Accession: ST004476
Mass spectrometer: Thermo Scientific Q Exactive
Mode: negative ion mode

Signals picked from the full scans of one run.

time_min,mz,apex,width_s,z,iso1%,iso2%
6.09,179.038,1.2e6,5,-,-,-
6.09,119.017,1.1e6,5,1,5,3
6.10,147.947,7.1e5,6,1,4,40
6.11,126.905,7.7e5,8,-,-,-
6.13,85.999,2.7e6,9,1,1,-
6.16,125.900,6.1e5,6,-,-,-
6.17,123.902,1.5e6,5,-,-,-
6.17,83.025,9.1e5,9,-,-,-
6.17,132.868,8.7e5,5,-,-,-
6.17,112.986,8.6e5,7,-,-,-
6.17,118.005,7.5e5,12,-,-,-
6.17,92.975,6.0e5,14,-,-,-
6.17,134.865,5.0e5,4,-,-,-
6.18,105.989,9.8e6,9,-,-,-
6.18,157.054,5.5e5,3,-,-,-
6.19,146.966,2.0e6,3,-,-,-
6.19,162.940,5.5e5,5,-,-,-
6.21,179.038,4.4e6,3,1,5,3
6.21,119.017,4.3e6,2,1,3,-
6.21,238.994,3.6e6,4,1,6,7
6.21,118.051,6.5e5,5,1,5,-
6.21,320.997,4.6e6,3,1,8,5
6.21,143.991,3.7e6,4,-,-,-
6.21,403.000,2.3e6,4,-,-,-
6.22,485.003,1.5e6,4,1,17,-
6.22,99.006,1.5e6,3,-,-,-
6.22,225.994,5.6e5,3,-,-,-
6.23,141.070,8.3e6,4,-,-,-
6.23,127.001,3.1e6,3,-,-,-
6.23,567.006,1.0e6,3,1,20,-
6.23,656.996,9.1e5,23,-,-,-
6.23,304.850,8.6e5,3,-,-,-
6.23,649.009,5.6e5,4,1,25,-
6.24,141.071,1.1e7,3,-,-,-
6.24,140.962,5.3e6,4,1,7,-
6.24,223.126,2.1e6,2,1,5,-
6.24,305.194,1.6e6,2,-,-,-
6.24,222.911,1.2e6,3,-,-,-
6.24,574.993,1.1e6,20,1,12,-
6.24,118.970,6.4e5,10,-,-,-
6.25,345.015,3.5e6,25,1,10,-
6.25,427.018,1.8e6,21,-,-,-
6.25,738.999,8.8e5,20,1,23,-
6.25,209.004,8.3e5,17,-,-,-
6.25,821.002,7.6e5,18,-,-,-
6.25,645.016,6.4e5,13,2,48,-
6.25,604.014,4.9e5,3,-,-,-
6.26,143.021,1.2e7,23,-,-,-
6.26,141.071,1.2e7,3,1,4,-
6.26,127.997,2.3e6,6,-,-,-
6.26,116.973,1.8e6,12,-,-,-
6.26,387.273,7.9e5,4,-,-,-
6.27,223.128,1.8e6,4,1,6,-
6.27,305.196,1.5e6,4,-,-,-
6.28,633.536,4.9e5,2,-,-,-
6.29,140.963,1.1e7,4,1,5,-
6.29,141.070,5.1e6,2,1,9,-
6.29,222.913,2.1e6,6,-,-,-
6.29,386.781,9.4e5,6,-,-,-
6.30,756.039,2.4e6,8,2,49,-
6.30,144.024,6.0e5,22,-,-,-
6.30,468.701,4.8e5,5,-,-,-
6.31,305.023,3.1e8,16,1,9,2
6.31,387.026,1.9e8,13,1,11,2
6.31,551.032,6.3e7,10,1,14,3
6.31,715.038,2.5e7,9,1,17,5
6.31,225.024,4.0e6,17,-,-,-
6.31,141.072,2.1e6,2,-,-,-
6.31,674.037,1.9e6,8,2,46,-
6.31,797.542,1.2e6,8,1,8,-
6.31,291.007,8.6e5,15,-,-,-
6.31,727.019,7.6e5,13,2,46,-
6.31,839.045,5.2e5,8,-,-,-
6.32,469.029,1.1e8,12,1,13,3
6.32,633.035,3.7e7,10,1,15,3
6.32,797.041,1.1e7,8,1,22,6
6.32,879.044,5.5e6,9,1,25,7
6.32,961.046,2.6e6,8,1,35,-
6.32,879.545,9.2e5,8,2,148,-
6.32,373.010,6.3e5,13,-,-,-
6.32,961.547,5.4e5,8,2,167,-
6.32,985.007,4.8e5,11,-,-,-
6.33,920.044,1.4e6,7,1,30,-
6.33,715.539,1.0e6,7,-,-,-
6.34,223.020,3.1e8,19,1,7,-
6.34,141.071,1.2e7,4,1,4,-
6.34,127.001,3.6e6,3,-,-,-
6.34,838.042,2.8e6,8,-,-,-
6.34,305.193,1.8e6,4,1,9,-
6.34,838.543,1.0e6,9,-,-,-
6.34,387.269,9.7e5,4,-,-,-
6.34,920.546,6.8e5,8,-,-,-
6.35,124.002,4.7e5,5,-,-,-
6.36,141.017,1.4e9,24,1,4,-
6.36,222.913,2.0e6,12,1,5,-
6.36,304.853,1.6e6,6,1,7,-
6.36,386.783,8.1e5,6,-,-,-
6.37,127.001,3.0e6,3,-,-,-
6.37,768.020,6.6e5,8,-,-,-
6.37,809.021,5.7e5,16,-,-,-
6.38,99.006,1.1e6,2,-,-,-
6.39,141.071,1.1e7,3,1,4,-
6.39,686.017,6.8e5,17,-,-,-
6.41,140.963,9.3e6,10,1,6,-
6.41,141.071,8.2e6,3,1,5,-
6.42,75.008,1.3e6,9,-,-,-
6.42,903.004,7.5e5,18,-,-,-
6.42,553.011,5.1e5,3,-,-,-
6.43,127.997,2.1e6,12,-,-,-
6.43,119.017,1.2e6,7,-,-,-
6.43,492.990,6.5e5,25,-,-,-
6.44,223.126,1.5e6,4,-,-,-
6.45,141.071,1.0e7,5,-,-,-
6.45,509.021,7.6e5,20,1,11,-
6.47,119.017,1.6e6,2,-,-,-
6.47,75.008,1.4e6,3,-,-,-
6.48,263.012,3.2e6,21,-,-,-
6.48,410.987,6.9e5,26,-,-,-
6.49,140.964,8.1e6,4,1,5,-
6.51,141.071,7.8e6,5,1,5,-
6.51,181.009,2.7e6,21,-,-,-
6.51,122.022,6.2e5,16,-,-,-
6.51,142.996,5.1e5,36,-,-,-
6.53,222.914,6.0e5,12,-,-,-
6.56,119.017,3.2e6,6,-,-,-
6.56,528.066,4.7e5,11,-,-,-
6.57,99.006,1.6e6,30,-,-,-
6.58,200.054,8.6e6,13,1,6,-
6.58,141.071,6.9e6,7,-,-,-
6.59,282.057,1.7e6,11,1,8,-
6.59,364.060,1.1e6,12,1,13,-
6.59,446.063,9.4e5,12,-,-,-
6.60,225.994,5.3e5,15,-,-,-
6.60,390.001,5.0e5,15,1,15,-
6.64,259.091,6.6e5,8,-,-,-
6.64,140.999,4.8e5,3,-,-,-
6.64,94.981,4.6e5,8,-,-,-
6.65,118.051,9.9e6,15,1,5,1
6.65,179.038,5.1e6,9,1,5,4
6.65,143.991,5.0e6,14,-,-,-
6.65,119.017,4.7e6,6,1,4,3
6.65,203.028,2.8e6,5,1,5,-
6.65,197.048,4.7e5,8,-,-,-
6.65,73.029,5.5e5,19,-,-,-
6.68,112.986,5.3e5,8,-,-,-
6.69,141.071,3.2e6,4,-,-,-
6.70,140.963,3.0e6,6,-,-,-
6.70,201.025,1.3e6,15,1,7,12
6.71,156.991,2.1e6,23,-,-,-
6.71,217.003,9.8e5,17,-,-,-
6.71,147.946,6.4e5,12,-,-,-
6.73,146.966,1.6e7,4,1,0,1
6.73,141.071,2.5e6,4,-,-,-
6.74,126.905,7.7e5,14,-,-,-
6.75,116.929,6.8e5,16,-,-,-
6.77,132.868,5.4e5,5,-,-,-
6.79,105.989,8.1e6,197,-,-,-
6.79,85.999,1.8e6,162,-,-,-
6.85,245.043,7.5e5,6,1,5,-
6.86,141.071,5.4e5,3,-,-,-
6.86,140.964,5.1e5,4,-,-,-
6.89,141.070,5.1e5,8,-,-,-
6.92,140.963,5.8e5,5,-,-,-
6.94,140.963,5.1e5,5,-,-,-
6.95,74.024,3.0e6,20,-,-,-
6.96,115.004,3.5e6,10,1,4,1
7.02,165.019,8.3e5,10,1,9,-
7.05,167.044,5.0e5,32,-,-,-
7.06,227.065,1.6e6,25,-,-,-
7.13,195.051,5.4e6,13,-,-,-
7.13,313.113,1.8e6,16,1,10,-
7.14,145.062,5.4e7,19,1,6,1
7.14,127.051,2.5e6,19,-,-,-
7.14,291.131,5.5e5,12,-,-,-
7.15,128.035,1.4e6,21,1,5,-
7.19,230.039,1.8e6,25,-,-,-
7.19,208.057,4.8e5,20,1,7,-
7.19,145.006,4.8e5,12,1,5,-
7.24,118.005,7.4e5,377,-,-,-
7.30,104.035,9.4e6,23,1,4,-
7.35,145.014,2.6e6,10,1,6,1
7.36,101.024,8.2e5,18,-,-,-
7.39,140.035,5.6e5,8,1,8,-
7.40,184.025,6.1e5,8,1,7,-
7.40,189.013,5.8e5,23,-,-,-
7.40,96.045,5.5e5,8,1,6,-
7.43,146.065,5.3e5,8,-,-,-
7.51,188.056,1.2e6,10,1,8,-
7.59,115.004,4.6e6,10,1,4,1
7.67,316.117,2.2e6,21,1,10,2
7.67,117.019,2.0e6,13,1,5,-
7.67,242.080,5.7e5,19,1,7,-
7.71,131.083,7.1e5,22,1,7,-
7.74,174.088,9.7e5,22,-,-,-
7.75,147.030,5.4e5,16,1,5,-
7.82,123.989,4.8e5,72,-,-,-
7.83,146.966,4.2e6,52,-,-,-
7.91,103.004,9.0e5,21,-,-,-
7.96,152.002,7.9e5,16,-,-,-
7.97,283.264,5.4e5,96,-,-,-
